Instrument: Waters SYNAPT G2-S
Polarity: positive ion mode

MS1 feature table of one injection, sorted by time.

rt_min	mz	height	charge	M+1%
10.04	489.198	4.3e2	-	-
10.04	174.103	4.0e2	-	-
10.04	705.129	3.4e2	-	-
10.04	145.106	3.4e2	-	-
10.04	609.260	3.3e2	-	-
10.04	786.825	2.5e2	-	-
10.04	152.063	1.7e2	-	-
10.12	178.134	4.4e2	-	-
10.12	255.121	3.7e2	-	-
10.12	134.097	3.2e2	-	-
10.12	329.230	3.1e2	-	-
10.12	155.155	2.7e2	-	-
10.18	152.119	7.3e2	-	-
10.18	271.188	6.6e2	-	-
10.18	347.131	4.7e2	-	-
10.18	650.850	4.3e2	-	-
10.18	181.110	3.9e2	-	-
10.18	137.072	3.7e2	-	-
10.18	304.299	3.4e2	-	-
10.18	414.216	3.1e2	-	-
10.18	361.244	2.7e2	-	-
10.18	205.108	2.6e2	-	-
10.18	171.064	2.3e2	-	-
10.26	383.313	1.6e3	-	-
10.26	271.152	7.6e2	-	-
10.26	656.796	4.3e2	-	-
10.26	498.901	4.1e2	-	-
10.26	610.181	3.7e2	-	-
10.26	201.112	3.6e2	-	-
10.26	241.177	3.2e2	-	-
10.26	313.162	3.1e2	-	-
10.26	377.178	3.1e2	-	-
10.26	611.186	3.1e2	-	-
10.26	167.093	2.6e2	-	-
10.26	203.131	2.5e2	-	-
10.26	191.030	2.3e2	-	-
10.31	174.128	1.2e3	-	-
10.31	213.146	7.7e2	-	-
10.31	332.332	6.9e2	-	-
10.31	750.785	5.4e2	-	-
